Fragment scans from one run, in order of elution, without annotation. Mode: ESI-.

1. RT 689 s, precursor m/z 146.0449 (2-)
{"ms2": [[70.6959, 37], [73.8500, 34], [77.0007, 37], [77.2091, 35], [80.5397, 37], [80.5668, 34], [85.0282, 187], [91.2496, 34], [96.2281, 38], [102.0552, 999], [128.0344, 573], [133.8671, 46], [146.0450, 620], [156.1380, 56]]}

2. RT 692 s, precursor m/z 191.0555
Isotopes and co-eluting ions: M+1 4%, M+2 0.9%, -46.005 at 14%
{"ms2": [[57.0334, 68], [85.0285, 109], [87.0077, 90], [101.0234, 71], [103.0386, 35], [111.0433, 40], [129.0185, 400], [129.0547, 126], [145.0491, 45], [147.0291, 83], [173.0451, 999], [191.0559, 696]]}

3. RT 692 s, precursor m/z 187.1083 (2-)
{"ms2": [[58.0286, 30], [100.0391, 30], [143.1182, 109], [145.0975, 999], [187.1085, 443]]}

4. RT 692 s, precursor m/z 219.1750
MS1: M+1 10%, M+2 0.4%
{"ms2": [[58.9410, 8], [71.0238, 9], [76.8774, 7], [76.9352, 7], [84.0392, 6], [88.0452, 6], [101.0232, 8], [107.8854, 7], [107.8931, 6], [131.0347, 8], [145.0135, 48], [156.0252, 8], [203.1424, 6], [219.1754, 999]]}

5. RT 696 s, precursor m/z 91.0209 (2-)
{"ms2": [[59.0125, 33], [59.9662, 114], [74.9897, 999], [75.9611, 52], [91.0210, 188], [93.0003, 731]]}

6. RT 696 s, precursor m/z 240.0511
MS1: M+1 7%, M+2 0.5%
{"ms2": [[66.0338, 114], [71.0128, 43], [94.0288, 317], [115.0027, 200], [124.0395, 999], [196.0611, 37], [240.0515, 208]]}

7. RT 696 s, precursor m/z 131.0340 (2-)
{"ms2": [[77.9414, 22], [80.3011, 21], [87.0441, 999], [113.0230, 87], [121.7853, 26], [131.0342, 455]]}

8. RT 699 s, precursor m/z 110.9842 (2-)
{"ms2": [[78.9580, 999], [110.9843, 50]]}

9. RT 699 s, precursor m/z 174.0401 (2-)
{"ms2": [[58.0287, 290], [59.0127, 172], [71.0127, 61], [88.0394, 999], [96.9919, 40], [112.0396, 67], [114.0188, 263], [115.0026, 176], [130.0501, 419], [156.0297, 108], [174.0403, 670]]}

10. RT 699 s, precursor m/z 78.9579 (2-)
{"ms2": [[78.9580, 999]]}

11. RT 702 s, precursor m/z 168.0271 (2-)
{"ms2": [[70.6960, 10], [76.9696, 9], [77.0060, 8], [86.9689, 9], [96.2226, 9], [98.0232, 12], [100.0394, 286], [133.8720, 8], [140.0320, 52], [150.0164, 9], [156.1485, 9], [168.0273, 999], [184.0213, 11], [184.4778, 13]]}

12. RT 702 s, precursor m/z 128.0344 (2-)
{"ms2": [[70.6985, 20], [70.7069, 13], [70.7198, 14], [70.7305, 16], [73.8148, 16], [77.0293, 16], [77.0594, 14], [77.0643, 15], [77.0894, 18], [101.8775, 13], [107.1685, 15], [112.7876, 13], [128.0345, 999], [133.7845, 22]]}

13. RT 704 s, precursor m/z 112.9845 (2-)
{"ms2": [[68.9947, 999], [80.9622, 57], [112.9841, 38]]}

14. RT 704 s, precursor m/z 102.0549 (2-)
{"ms2": [[70.8647, 37], [73.8584, 36], [77.1003, 36], [77.1050, 33], [77.1481, 46], [77.1591, 39], [80.6166, 33], [80.6289, 36], [80.6355, 32], [88.3016, 36], [88.3261, 35], [97.1594, 36], [102.0551, 999], [107.3802, 33]]}

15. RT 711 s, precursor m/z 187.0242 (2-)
{"ms2": [[99.0441, 290], [115.0394, 67], [125.0235, 999], [142.0501, 38], [143.0344, 170], [143.0538, 207], [145.0973, 58], [187.0242, 376]]}

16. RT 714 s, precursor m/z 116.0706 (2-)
{"ms2": [[58.9340, 26], [70.6948, 28], [73.7097, 22], [77.0702, 25], [80.5175, 23], [84.1897, 23], [86.3626, 25], [96.2221, 29], [101.6313, 27], [107.8727, 24], [116.0707, 999], [119.0965, 25], [125.6452, 23], [133.9800, 26]]}

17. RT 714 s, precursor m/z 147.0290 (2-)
{"ms2": [[71.0126, 58], [75.0078, 731], [77.1814, 49], [85.0286, 326], [86.3587, 48], [87.0078, 507], [89.0235, 496], [102.0546, 249], [103.0392, 435], [103.0585, 929], [107.8755, 56], [129.0381, 721], [133.8408, 53], [147.0294, 999]]}

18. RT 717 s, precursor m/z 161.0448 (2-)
{"ms2": [[59.0127, 88], [71.0491, 160], [73.0284, 18], [76.9730, 17], [87.0077, 21], [97.0279, 25], [99.0442, 207], [101.0230, 49], [115.0389, 81], [117.0549, 234], [133.8565, 17], [143.0343, 608], [156.1333, 18], [161.0450, 999]]}

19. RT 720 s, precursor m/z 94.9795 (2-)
{"ms2": [[76.9690, 999], [94.9796, 413]]}

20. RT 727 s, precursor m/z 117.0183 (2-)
{"ms2": [[58.9356, 42], [70.6964, 34], [73.0285, 999], [73.7825, 26], [73.9548, 24], [76.8238, 28], [77.9406, 30], [86.3636, 39], [88.0886, 30], [109.9957, 30], [117.0179, 99], [118.9367, 26], [121.7835, 30], [133.9906, 39]]}

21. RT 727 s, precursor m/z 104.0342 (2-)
{"ms2": [[65.2051, 35], [70.6453, 42], [70.7412, 32], [72.0080, 745], [74.0237, 999], [76.9751, 37], [76.9867, 58], [76.9914, 35], [80.4444, 38], [84.0979, 32], [86.3610, 39], [96.2235, 40], [104.0345, 659], [107.8773, 38]]}

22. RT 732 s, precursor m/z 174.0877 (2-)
{"ms2": [[58.0287, 46], [59.0128, 26], [88.0394, 144], [114.0188, 44], [115.0028, 26], [128.0344, 29], [130.0501, 80], [131.0818, 999], [156.0299, 27], [174.0877, 24]]}

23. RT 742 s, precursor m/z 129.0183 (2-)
{"ms2": [[54.1259, 34], [57.2861, 21], [58.9325, 23], [73.1747, 24], [76.2135, 29], [79.1792, 23], [83.4062, 27], [85.0285, 999], [96.2207, 26], [101.0234, 370], [121.7835, 34], [129.0185, 685]]}

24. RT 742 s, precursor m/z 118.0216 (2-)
{"ms2": [[73.0283, 278], [74.0318, 999], [76.9820, 42], [77.0603, 50], [77.0651, 51], [77.0902, 44], [77.1504, 41], [80.4028, 41], [84.0974, 41], [86.3561, 43], [88.1606, 38], [100.0107, 170], [118.0218, 475], [133.8901, 63]]}

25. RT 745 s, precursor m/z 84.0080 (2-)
{"ms2": [[50.4508, 529], [62.5513, 678], [64.4122, 595], [70.7069, 724], [70.7109, 615], [73.6001, 540], [73.7663, 610], [76.9177, 789], [76.9425, 772], [76.9875, 667], [77.9380, 999], [86.3572, 602], [96.2185, 654], [101.7217, 588]]}

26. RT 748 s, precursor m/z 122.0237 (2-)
{"ms2": [[54.1290, 130], [73.9623, 138], [77.0928, 124], [77.2109, 165], [77.9420, 147], [78.0338, 188], [80.6829, 124], [80.7085, 118], [84.3948, 160], [88.3631, 145], [94.0286, 554], [107.3887, 123], [122.0240, 999], [134.0424, 160]]}

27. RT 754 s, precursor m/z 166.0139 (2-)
{"ms2": [[78.0339, 46], [79.9563, 104], [94.0288, 42], [122.0239, 999], [166.0140, 59]]}

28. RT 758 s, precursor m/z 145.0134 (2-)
{"ms2": [[66.9708, 91], [73.8043, 90], [86.3632, 111], [101.0236, 999], [101.8231, 91], [107.0318, 87], [107.8762, 103], [133.8931, 110], [136.0388, 81], [145.0134, 153], [156.1803, 197]]}

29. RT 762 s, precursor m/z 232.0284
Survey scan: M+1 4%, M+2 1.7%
{"ms2": [[58.9947, 23], [82.0288, 134], [102.9850, 88], [116.0166, 999], [128.0167, 443], [232.0284, 23]]}

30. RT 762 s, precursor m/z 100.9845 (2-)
{"ms2": [[56.9947, 999], [60.9920, 532], [70.7176, 58], [70.7490, 56], [70.7528, 54], [73.7551, 58], [77.0077, 58], [77.0245, 68], [77.0376, 67], [77.0423, 58], [77.0635, 57], [77.9401, 61], [80.4872, 60], [80.5010, 81]]}

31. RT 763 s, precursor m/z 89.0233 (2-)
{"ms2": [[59.0126, 12], [64.4109, 12], [71.0128, 13], [73.5868, 11], [73.6711, 9], [76.8198, 11], [76.8411, 11], [76.9098, 14], [77.9385, 10], [80.3668, 11], [83.9839, 10], [83.9892, 13], [87.0076, 15], [89.0234, 999]]}

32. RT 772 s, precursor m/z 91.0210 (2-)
{"ms2": [[59.0127, 24], [59.9662, 115], [74.9897, 999], [75.9609, 39], [91.0211, 183], [93.0003, 698]]}

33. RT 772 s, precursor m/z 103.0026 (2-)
{"ms2": [[59.0128, 999], [73.8285, 32], [76.9143, 23], [77.1123, 20], [80.5376, 24], [86.3604, 24], [103.0025, 99]]}

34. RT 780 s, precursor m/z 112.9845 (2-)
{"ms2": [[68.9947, 999], [112.9848, 56]]}

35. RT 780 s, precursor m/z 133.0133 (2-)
{"ms2": [[71.0128, 435], [72.9920, 94], [89.0234, 75], [115.0028, 999], [133.0135, 504]]}

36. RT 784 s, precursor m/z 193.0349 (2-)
{"ms2": [[59.0128, 663], [71.0128, 593], [72.9920, 891], [73.0282, 176], [85.0286, 387], [89.0237, 270], [101.0230, 230], [103.0025, 268], [105.0182, 128], [113.0234, 999], [131.0338, 193], [133.0137, 125], [175.0240, 79], [193.0347, 645]]}

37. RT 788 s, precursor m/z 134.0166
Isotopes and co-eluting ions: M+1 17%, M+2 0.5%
{"ms2": [[58.9363, 29], [71.0126, 115], [72.0161, 321], [72.9915, 43], [73.9951, 63], [77.0041, 28], [77.0137, 43], [77.9420, 31], [107.8763, 38], [116.0062, 999], [125.8575, 34], [134.0168, 531]]}

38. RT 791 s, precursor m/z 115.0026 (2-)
{"ms2": [[58.9343, 75], [70.6941, 137], [71.0128, 999], [71.0918, 75], [76.9949, 79], [77.9403, 111], [84.1463, 82], [86.3607, 82], [88.1078, 82], [96.2227, 82], [107.8754, 115], [115.0024, 134], [121.7814, 80], [133.9806, 91]]}

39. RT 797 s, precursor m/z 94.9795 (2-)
{"ms2": [[76.9690, 999], [94.9797, 414]]}

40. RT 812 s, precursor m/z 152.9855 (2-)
{"ms2": [[71.0128, 107], [79.9562, 21], [80.9642, 999], [134.9750, 26], [152.9857, 816]]}

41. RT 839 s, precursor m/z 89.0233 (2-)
{"ms2": [[54.1295, 8], [62.5439, 9], [70.5061, 10], [71.0126, 18], [73.5121, 11], [73.5316, 9], [73.6357, 9], [73.6606, 10], [80.3508, 10], [80.3555, 11], [84.0258, 9], [87.0074, 16], [89.0234, 999], [107.8843, 10]]}

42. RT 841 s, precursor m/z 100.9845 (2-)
{"ms2": [[56.9947, 999], [60.9920, 517], [67.5496, 41], [70.3698, 43], [70.3956, 49], [73.3698, 38], [73.3755, 38], [73.4214, 50], [76.5971, 47], [76.6216, 57], [77.9431, 55], [83.7173, 38], [86.3642, 40], [107.8820, 40]]}

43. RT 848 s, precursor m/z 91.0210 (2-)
{"ms2": [[59.0125, 28], [59.9662, 109], [74.9897, 999], [75.9610, 46], [91.0211, 176], [93.0003, 626]]}

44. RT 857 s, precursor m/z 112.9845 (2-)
{"ms2": [[68.9947, 999], [112.9849, 61]]}

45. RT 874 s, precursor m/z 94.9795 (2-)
{"ms2": [[76.9690, 999], [94.9796, 427]]}

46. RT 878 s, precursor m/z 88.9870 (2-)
{"ms2": [[60.9920, 999], [70.5581, 48], [70.6986, 53], [70.7195, 47], [71.0127, 164], [73.5949, 52], [76.9298, 60], [77.9493, 69], [83.9987, 54], [84.0565, 65], [86.3698, 53], [87.0073, 96], [88.9870, 657], [96.7407, 52]]}

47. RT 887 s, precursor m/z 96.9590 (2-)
{"ms2": [[76.9689, 5], [78.9580, 180], [78.9655, 33], [79.9563, 88], [96.9591, 999]]}

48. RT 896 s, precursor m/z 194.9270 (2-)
{"ms2": [[96.9592, 999], [194.9272, 34]]}

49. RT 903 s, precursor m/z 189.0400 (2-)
{"ms2": [[71.0125, 35], [81.0332, 36], [83.0491, 75], [99.0079, 97], [101.0599, 266], [111.0076, 69], [127.0392, 499], [145.0501, 126], [171.0295, 999], [189.0402, 756]]}

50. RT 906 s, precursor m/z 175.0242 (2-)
{"ms2": [[69.0336, 151], [87.0442, 162], [113.0236, 71], [131.0343, 55], [157.0137, 999], [175.0245, 201]]}

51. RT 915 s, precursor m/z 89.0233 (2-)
{"ms2": [[54.1316, 11], [58.9403, 10], [59.0127, 9], [65.1997, 10], [65.2312, 8], [71.0126, 14], [73.6275, 8], [77.0439, 11], [77.0484, 11], [86.3708, 10], [87.0074, 18], [89.0234, 999], [90.7225, 8], [92.4694, 9]]}

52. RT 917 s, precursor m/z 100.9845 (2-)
{"ms2": [[56.9947, 999], [60.9921, 568], [70.7012, 50], [73.2519, 37], [73.2873, 40], [76.3981, 42], [76.5087, 40], [77.9482, 49], [83.4662, 42], [83.4979, 52], [86.3697, 40], [87.5545, 41], [96.2322, 47], [107.8890, 37]]}

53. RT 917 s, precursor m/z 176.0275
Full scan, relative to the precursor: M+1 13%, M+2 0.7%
{"ms2": [[69.0336, 56], [70.0369, 94], [87.0438, 49], [88.0476, 104], [114.0269, 61], [132.0373, 45], [158.0171, 999], [176.0279, 215]]}

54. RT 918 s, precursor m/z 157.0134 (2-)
{"ms2": [[59.0126, 24], [69.0335, 999], [71.0128, 145], [85.0283, 33], [90.9703, 116], [113.0235, 271], [157.0136, 467]]}

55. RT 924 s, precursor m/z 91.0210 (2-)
{"ms2": [[59.0124, 26], [59.9662, 109], [74.9897, 999], [75.9612, 52], [91.0210, 164], [93.0004, 679]]}

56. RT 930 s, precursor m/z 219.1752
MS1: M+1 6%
{"ms2": [[58.9402, 7], [73.9641, 7], [77.0353, 8], [77.9485, 11], [107.8870, 10], [133.9497, 9], [133.9622, 6], [159.0775, 7], [219.1756, 999]]}

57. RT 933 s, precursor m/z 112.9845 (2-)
{"ms2": [[68.9947, 999], [112.9851, 65]]}

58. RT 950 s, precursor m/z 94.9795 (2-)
{"ms2": [[76.9690, 999], [94.9796, 413]]}

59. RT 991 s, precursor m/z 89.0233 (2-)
{"ms2": [[54.1252, 8], [68.4884, 7], [70.4549, 9], [70.6930, 7], [71.0125, 37], [73.7618, 9], [76.9131, 9], [77.9408, 9], [80.5127, 8], [87.0073, 11], [89.0234, 999], [101.4447, 7], [105.8130, 8]]}

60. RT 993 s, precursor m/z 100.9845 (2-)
{"ms2": [[56.9947, 999], [60.9920, 563], [70.7580, 44], [70.7626, 64], [73.8013, 56], [73.8057, 74], [76.9753, 43], [77.0094, 44], [77.0498, 59], [80.5123, 64], [84.2140, 59], [96.9897, 47], [96.9963, 41], [107.8825, 55]]}

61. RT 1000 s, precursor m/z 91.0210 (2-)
{"ms2": [[59.9662, 109], [74.9898, 999], [75.9612, 54], [91.0211, 159], [93.0004, 688]]}

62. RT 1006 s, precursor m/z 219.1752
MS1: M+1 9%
{"ms2": [[76.9229, 7], [76.9282, 8], [76.9412, 7], [76.9520, 6], [77.9464, 6], [77.9511, 9], [83.9846, 7], [84.0071, 9], [84.1111, 7], [107.8859, 7], [132.8589, 7], [133.8321, 7], [156.1007, 11], [219.1755, 999]]}

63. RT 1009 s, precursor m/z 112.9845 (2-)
{"ms2": [[68.9947, 999], [112.9847, 61]]}

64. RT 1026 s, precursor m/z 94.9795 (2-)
{"ms2": [[76.9690, 999], [94.9796, 433]]}

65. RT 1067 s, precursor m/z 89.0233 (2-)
{"ms2": [[58.9360, 7], [59.0127, 7], [65.0790, 7], [70.5454, 9], [70.5680, 10], [70.6937, 8], [71.0124, 13], [76.8096, 9], [76.8348, 12], [76.8402, 9], [86.3616, 8], [87.0076, 14], [89.0234, 999], [96.7178, 8]]}

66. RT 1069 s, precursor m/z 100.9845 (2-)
{"ms2": [[56.9947, 999], [60.9920, 512], [65.0184, 37], [67.5124, 30], [67.8065, 37], [70.8473, 42], [70.8748, 35], [73.7553, 33], [74.0979, 36], [84.2328, 41], [86.3634, 36], [107.8800, 40]]}

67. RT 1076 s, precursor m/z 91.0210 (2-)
{"ms2": [[59.9662, 101], [74.9897, 999], [75.9613, 44], [91.0211, 163], [93.0003, 706]]}

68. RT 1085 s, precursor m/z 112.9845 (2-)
{"ms2": [[68.9947, 999], [112.9841, 44]]}

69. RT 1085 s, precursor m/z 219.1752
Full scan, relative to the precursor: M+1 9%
{"ms2": [[70.9395, 6], [73.9888, 7], [74.0229, 7], [77.0447, 5], [77.9404, 7], [80.9290, 9], [133.0644, 5], [133.9371, 7], [133.9474, 6], [144.0191, 6], [219.1755, 999]]}

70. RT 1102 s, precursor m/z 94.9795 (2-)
{"ms2": [[76.9690, 999], [94.9796, 424]]}

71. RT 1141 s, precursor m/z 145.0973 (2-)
{"ms2": [[67.8846, 10], [70.6935, 9], [73.7939, 12], [73.8508, 9], [77.0233, 15], [77.0336, 13], [77.0388, 9], [77.9428, 11], [84.2446, 10], [84.2698, 11], [133.9397, 11], [145.0976, 999], [156.2238, 9], [156.2375, 9]]}

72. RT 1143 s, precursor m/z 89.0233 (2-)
{"ms2": [[58.9367, 8], [64.4182, 9], [68.0151, 9], [70.7010, 8], [71.0124, 34], [73.7211, 7], [73.9024, 7], [73.9160, 9], [77.0959, 8], [77.1577, 9], [77.9448, 9], [87.0075, 11], [89.0234, 999], [101.6698, 8]]}

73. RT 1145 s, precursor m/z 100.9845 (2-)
{"ms2": [[56.9947, 999], [60.9921, 543], [64.4173, 42], [70.8936, 53], [71.0135, 42], [73.8771, 41], [74.0573, 41], [77.9456, 42], [80.4567, 42], [80.8016, 56], [84.3004, 47], [84.4734, 43], [86.3642, 55], [107.8823, 50]]}

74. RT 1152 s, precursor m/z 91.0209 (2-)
{"ms2": [[59.9662, 105], [74.9897, 999], [75.9611, 51], [91.0211, 183], [93.0003, 656]]}

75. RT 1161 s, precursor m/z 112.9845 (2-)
{"ms2": [[68.9947, 999], [112.9842, 45]]}

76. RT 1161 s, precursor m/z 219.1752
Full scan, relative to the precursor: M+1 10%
{"ms2": [[76.9168, 8], [76.9910, 8], [77.0186, 6], [77.0250, 9], [77.0300, 10], [77.0560, 8], [88.0184, 5], [107.8795, 5], [112.8819, 6], [156.0674, 9], [219.1756, 999]]}

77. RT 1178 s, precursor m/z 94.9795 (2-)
{"ms2": [[76.9690, 999], [94.9797, 419]]}

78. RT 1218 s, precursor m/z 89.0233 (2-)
{"ms2": [[54.1222, 8], [64.4113, 7], [70.6895, 9], [70.9109, 8], [71.0125, 38], [73.9196, 7], [77.1257, 8], [77.1596, 6], [77.2236, 8], [86.3566, 7], [87.0075, 13], [89.0234, 999], [101.8403, 6], [107.4254, 7]]}

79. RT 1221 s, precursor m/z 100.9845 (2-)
{"ms2": [[53.2020, 35], [56.9947, 999], [60.9920, 580], [70.6990, 41], [73.8611, 56], [77.0556, 43], [77.2951, 45], [84.1411, 43], [86.3650, 54], [92.6202, 40], [96.4117, 40], [97.0953, 41], [99.0260, 38], [108.1742, 40]]}

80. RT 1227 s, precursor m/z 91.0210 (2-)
{"ms2": [[59.0124, 24], [59.9662, 107], [74.9897, 999], [75.9611, 58], [91.0211, 194], [93.0003, 680]]}

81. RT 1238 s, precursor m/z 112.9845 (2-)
{"ms2": [[68.9947, 999], [112.9840, 48]]}

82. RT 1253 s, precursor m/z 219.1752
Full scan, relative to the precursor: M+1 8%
{"ms2": [[58.9383, 6], [64.9283, 5], [68.0168, 8], [70.8823, 6], [73.9123, 8], [73.9826, 6], [107.8853, 7], [133.0645, 8], [156.1558, 9], [159.0705, 5], [219.1756, 999]]}

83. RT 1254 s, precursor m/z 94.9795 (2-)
{"ms2": [[76.9690, 999], [94.9797, 406]]}

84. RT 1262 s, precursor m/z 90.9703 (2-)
{"ms2": [[59.9662, 105], [74.9897, 999], [75.9612, 49], [90.9704, 102], [93.0004, 703]]}

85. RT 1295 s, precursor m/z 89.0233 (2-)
{"ms2": [[68.0714, 8], [70.9070, 10], [71.0125, 27], [73.9886, 8], [77.1826, 9], [77.1873, 9], [77.2433, 7], [77.9412, 8], [84.3843, 9], [84.3904, 7], [87.0074, 22], [89.0235, 999], [92.6181, 10], [107.8770, 8]]}

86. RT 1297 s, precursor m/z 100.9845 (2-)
{"ms2": [[56.9947, 999], [60.9921, 482], [70.8735, 40], [70.9358, 40], [70.9657, 45], [70.9697, 44], [74.0091, 41], [74.0339, 43], [77.2844, 47], [77.2887, 41], [86.3595, 48], [88.4542, 41], [96.2200, 56], [107.8715, 43]]}

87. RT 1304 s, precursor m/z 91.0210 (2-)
{"ms2": [[59.0126, 26], [59.9662, 125], [74.9897, 999], [75.9611, 50], [91.0212, 172], [93.0004, 690]]}

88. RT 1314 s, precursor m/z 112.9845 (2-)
{"ms2": [[68.9947, 999], [112.9844, 57]]}

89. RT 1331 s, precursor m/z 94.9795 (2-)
{"ms2": [[76.9690, 999], [94.9797, 443]]}

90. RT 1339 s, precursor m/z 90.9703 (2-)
{"ms2": [[59.9662, 122], [74.9897, 999], [75.9612, 45], [90.9703, 105], [93.0003, 678]]}

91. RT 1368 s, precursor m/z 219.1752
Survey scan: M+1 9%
{"ms2": [[58.9319, 8], [107.8702, 8], [133.9462, 8], [156.8644, 6], [219.1755, 999]]}

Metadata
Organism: Homo sapiens
Instrument: Thermo Q Exactive HF hybrid Orbitrap
Study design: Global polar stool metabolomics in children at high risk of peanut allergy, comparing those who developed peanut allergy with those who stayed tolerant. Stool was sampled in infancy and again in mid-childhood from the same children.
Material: feces
Clinical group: peanut allergic
This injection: chromatography: HILIC; SeQuant ZIC-pHILIC (150 x 2.1 mm,5um); allergic infant: Allergic 8 yrs
Project: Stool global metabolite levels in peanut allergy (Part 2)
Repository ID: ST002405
